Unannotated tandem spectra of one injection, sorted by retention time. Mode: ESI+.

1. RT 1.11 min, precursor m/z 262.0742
200.197 100
200.215 100
214.208 80
88.074 60
170.075 60
102.088 40
130.009 40
214.225 40
244.239 40
70.058 20
70.067 20
74.057 20
84.043 20
113.034 20
118.064 20
128.049 20
144.070 20
179.108 20
200.066 20
214.196 20
216.061 20
244.200 20

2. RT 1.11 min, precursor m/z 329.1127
98.982 100
89.062 40
269.058 40
80.970 20
89.068 20
211.030 20
240.074 20
269.024 20

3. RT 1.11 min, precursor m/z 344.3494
89.062 100
133.088 41
45.032 29
344.349 9
87.044 4
177.107 4
73.063 3
88.070 2
283.180 2
326.335 2

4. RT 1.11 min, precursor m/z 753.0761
399.026 100

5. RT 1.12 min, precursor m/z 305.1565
305.153 100
45.030 3
89.057 3
129.010 3

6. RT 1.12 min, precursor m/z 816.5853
184.065 100
184.082 67

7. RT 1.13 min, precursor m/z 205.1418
87.040 100
162.095 67
71.056 33
81.072 33
95.082 33
107.048 33
125.035 33
130.069 33
131.050 33
132.039 33
134.047 33
149.026 33
162.084 33

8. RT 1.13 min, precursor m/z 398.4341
85.025 100
85.033 100
120.065 50
168.120 50
182.017 50
185.090 50
230.237 50
256.258 50
336.310 50
336.325 50

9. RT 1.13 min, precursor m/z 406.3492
406.354 100
300.290 61
300.305 31
344.317 20
344.333 20
132.104 10
146.111 10
186.177 10
256.253 10
256.267 10
304.106 10
344.291 10

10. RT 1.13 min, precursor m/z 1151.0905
775.066 100
775.121 33

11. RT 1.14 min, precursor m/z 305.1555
305.151 100
106.082 3
109.089 3
213.235 3
242.249 3
287.300 3

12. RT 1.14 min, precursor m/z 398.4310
330.343 100
312.331 19
85.024 5
182.023 5
312.319 5
336.328 5
57.067 3
70.059 3
88.067 3
88.078 3
89.056 3
100.070 3
106.085 3
181.076 3
182.015 3
182.053 3
230.244 3
286.300 3
302.274 3
318.227 3
329.302 3
363.211 3

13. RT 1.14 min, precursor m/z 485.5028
256.260 100
485.498 15
133.081 9
228.225 9
256.238 6
284.285 6
284.302 6
398.417 6
133.097 3
228.244 3
274.272 3
312.322 3

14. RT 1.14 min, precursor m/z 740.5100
599.481 100
599.501 67
740.503 67
330.325 33
681.457 33
723.425 33

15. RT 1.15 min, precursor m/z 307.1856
307.113 100
307.168 50

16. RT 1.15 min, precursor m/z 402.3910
340.366 100
374.367 43
45.031 14
87.038 14
88.078 14
89.054 14
89.062 14
103.066 14
120.062 14
226.206 14
312.307 14
366.343 14
384.395 14

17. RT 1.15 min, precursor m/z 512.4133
133.085 100
327.201 100
402.396 100
89.059 50
512.408 50
177.116 25
221.135 25
239.145 25
283.255 25
392.997 25

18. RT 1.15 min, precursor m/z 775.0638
775.060 100
399.029 19
399.009 10
399.054 5
772.636 5
385.263 3

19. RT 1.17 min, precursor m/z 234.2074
186.181 100
83.048 67
111.041 67
173.072 67
45.031 33
88.075 33
92.049 33
101.053 33
111.051 33
135.091 33
150.047 33
155.065 33
161.077 33
162.082 33
163.075 33
163.087 33
206.095 33
217.099 33

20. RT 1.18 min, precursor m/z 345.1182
45.033 100
133.083 84
89.062 79
90.059 37
134.088 36
285.086 22
46.038 14
214.093 14
309.289 14
328.198 14
86.099 7
87.035 7
116.072 7
178.110 7
242.092 7
270.097 7
299.252 7
327.298 7

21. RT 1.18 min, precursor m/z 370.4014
60.042 100
89.056 100
219.061 100
242.068 100
261.090 100
270.057 100

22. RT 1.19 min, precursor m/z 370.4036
89.064 100
270.067 100
352.311 100
45.031 50
71.081 50
89.055 50
162.029 50
230.246 50
260.069 50
261.004 50
271.063 50
282.140 50
287.076 50
288.055 50
288.076 50
289.072 50
328.076 50

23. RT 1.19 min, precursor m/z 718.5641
718.558 100
184.069 69
577.518 41
577.545 28

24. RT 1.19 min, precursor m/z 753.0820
399.032 100
753.071 7
377.052 4

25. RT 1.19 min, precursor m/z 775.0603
775.055 100
399.003 7
399.023 7
184.076 5
385.263 2
386.268 2
390.283 2

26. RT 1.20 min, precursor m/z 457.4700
123.052 100
228.233 83
256.265 83
256.251 50
457.472 33
160.042 17
338.326 17
399.026 17

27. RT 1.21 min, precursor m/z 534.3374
89.059 100
103.075 100
517.315 100
534.334 76
87.047 50
133.083 50
147.094 50
147.108 50
175.109 50
177.108 50
59.044 26
113.054 26
158.841 26
175.085 26
177.123 26
184.078 26
201.113 26
221.127 26
221.139 26
415.994 26
517.353 26

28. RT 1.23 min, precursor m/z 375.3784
313.338 100
313.313 80
357.348 60
88.080 40
327.336 40
327.364 40
339.335 40
357.367 40
89.076 20
102.088 20
106.084 20
118.090 20
268.998 20
288.282 20
312.341 20
357.096 20
357.117 20

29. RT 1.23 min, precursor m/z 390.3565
328.323 100
284.311 61
328.305 54
133.089 28
372.357 28
45.033 19
88.072 19
89.056 19
91.062 19
135.092 19
256.269 19
292.294 19
312.143 19
70.060 9
81.072 9
87.047 9
90.064 9
132.104 9
134.088 9
135.079 9
312.115 9
316.275 9

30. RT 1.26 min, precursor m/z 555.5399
282.260 100
256.251 25
274.265 25

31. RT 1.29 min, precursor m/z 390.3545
328.323 100
89.055 27
133.086 18
284.294 15
316.285 15
45.034 11
256.260 8
90.060 7
135.086 7
146.124 7
312.135 7
87.043 5
91.061 5
134.090 5
298.314 5
46.039 3
70.060 3
71.088 3
84.077 3
240.278 3
274.258 3
292.304 3

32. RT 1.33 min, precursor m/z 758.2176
184.076 100
281.048 9
429.078 6
503.120 4
55.052 2
86.095 2
147.069 2
207.026 2
221.087 2
281.031 2
355.062 2
355.080 2
503.158 2
617.550 2
756.186 2
756.216 2
758.220 2

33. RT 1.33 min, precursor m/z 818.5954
818.593 100
184.076 52
758.556 21
86.094 10
677.514 10
715.013 10
758.603 10
816.034 10

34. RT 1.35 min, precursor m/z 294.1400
162.079 100
275.271 40
120.082 26
257.267 26
87.041 13
88.079 13
106.081 13
135.069 13
164.060 13
177.097 13

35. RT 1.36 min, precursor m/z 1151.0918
775.063 100
775.106 50
1147.560 50

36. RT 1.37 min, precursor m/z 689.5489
184.069 100
689.539 38

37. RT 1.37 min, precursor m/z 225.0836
105.031 100
119.088 100
209.041 100
45.034 50
71.084 50
81.065 50
81.075 50
88.035 50
91.055 50
96.047 50
105.070 50
107.085 50
109.069 50
123.041 50
123.067 50
123.125 50
151.054 50
168.065 50
192.998 50

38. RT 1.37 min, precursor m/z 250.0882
136.058 100
101.059 29
67.017 19
59.046 10
59.989 10
72.042 10
88.022 10
97.026 10
118.017 10
119.035 10
120.049 10
121.099 10
204.071 10
218.136 10
219.127 10
220.110 10
232.164 10

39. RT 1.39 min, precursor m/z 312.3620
60.079 100
70.065 100
98.097 100
188.032 100
252.062 100

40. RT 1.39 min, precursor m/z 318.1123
256.265 100
88.074 13
102.090 12
300.283 9
70.064 7
270.281 7
57.070 3
74.062 3
71.084 2
84.056 2
146.116 2
43.052 1
44.053 1
45.032 1
58.066 1
72.086 1
84.064 1
85.098 1
122.080 1
132.101 1
138.068 1
150.107 1

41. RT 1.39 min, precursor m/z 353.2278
256.262 100
353.230 100
318.290 67
133.096 33
271.067 33

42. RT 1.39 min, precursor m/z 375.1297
327.333 100
313.338 67
122.076 33
122.092 33
130.089 33
313.320 33
326.332 33
357.101 33
357.367 33
375.134 33

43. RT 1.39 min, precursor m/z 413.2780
413.344 100
413.239 50
413.276 50
413.310 50

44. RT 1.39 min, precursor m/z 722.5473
722.537 100
359.255 25

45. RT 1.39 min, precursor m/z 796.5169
184.074 100

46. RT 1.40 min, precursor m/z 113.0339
70.027 100
96.011 69
43.019 55
40.019 41
42.033 27
95.025 27
68.010 14
69.005 14
69.047 14
80.049 14
81.042 14
113.033 14

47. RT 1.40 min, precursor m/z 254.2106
69.068 100
81.071 100
87.035 50

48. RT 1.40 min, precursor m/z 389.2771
89.062 100
45.033 49
134.087 49
133.083 49
90.063 25
178.110 20
311.145 16
177.105 8
372.243 8
46.035 4
87.039 4
129.048 4
175.080 4
177.114 4
178.120 4
195.127 4
284.181 4
311.160 4

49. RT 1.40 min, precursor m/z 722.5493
722.518 100
722.560 100
722.609 20

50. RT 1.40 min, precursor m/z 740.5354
740.533 100
599.508 60
133.083 40
313.273 40
599.463 20
599.532 20
681.482 20
722.522 20
723.455 20

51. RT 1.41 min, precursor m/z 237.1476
91.051 100
177.120 100
191.144 100

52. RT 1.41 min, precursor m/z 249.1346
219.125 100
88.021 67
72.038 33
72.046 33
88.078 33
91.057 33
100.071 33
105.072 33
116.052 33
122.062 33
123.081 33
130.069 33
143.095 33
148.086 33
191.116 33
204.103 33
231.127 33
249.137 33

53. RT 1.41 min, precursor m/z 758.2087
184.078 100
758.212 14
281.048 7
281.062 7
429.073 7
503.101 7
86.098 3
221.076 3
221.091 3
298.295 3
328.326 3
341.011 3
346.318 3
346.339 3
355.068 3
476.314 3
756.182 3

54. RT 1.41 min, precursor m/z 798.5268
739.493 100
739.463 80
184.071 60
162.949 20
162.960 20
739.417 20

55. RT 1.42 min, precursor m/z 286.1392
154.097 100
136.091 22
57.031 9
62.057 9
71.084 9
97.037 9
109.073 9
215.106 9
243.094 9
44.049 4
57.071 4
70.062 4
84.046 4
111.081 4
133.037 4
133.083 4
154.057 4
196.112 4
214.085 4
216.092 4
243.103 4
257.093 4

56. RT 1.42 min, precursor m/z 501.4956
256.262 100
399.020 50
400.029 50

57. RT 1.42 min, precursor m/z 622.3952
622.389 100
133.083 50
147.098 50
265.150 50
473.289 50
605.364 50

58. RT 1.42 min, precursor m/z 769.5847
184.082 100
184.063 50
184.090 50
414.986 50
769.584 50

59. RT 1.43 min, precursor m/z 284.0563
57.068 100
60.081 100
90.059 100
238.094 100
45.031 50
45.038 50
46.028 50
59.080 50
89.059 50
107.046 50
133.088 50
152.084 50
209.073 50
210.074 50
211.075 50
266.297 50

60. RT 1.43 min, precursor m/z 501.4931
256.281 100
256.260 67
501.486 67
102.046 33
147.070 33
400.029 33

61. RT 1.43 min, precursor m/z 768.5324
184.073 100
627.543 80
627.508 60
709.438 40
184.088 20
627.589 20
709.482 20

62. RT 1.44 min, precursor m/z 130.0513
70.067 100
77.041 21
103.056 17
128.052 4
68.052 3
102.049 3
41.037 2
43.056 2
85.051 2

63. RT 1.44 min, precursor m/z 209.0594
138.065 100
179.074 100
80.048 50
84.036 50
151.046 50
152.059 50
153.071 50

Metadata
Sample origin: Homo sapiens
Instrument: ABI Sciex 6600 TripleTOF
This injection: genotype: circLARP2 knockout; material: Cultured cells; strain: PLC/PRF/5 (PLC) hepatocellular carcinoma cell line; chromatography: HILIC; ACQUITY UPLC BEH Amide (100 x 2.1mm,1.7um)
Dataset: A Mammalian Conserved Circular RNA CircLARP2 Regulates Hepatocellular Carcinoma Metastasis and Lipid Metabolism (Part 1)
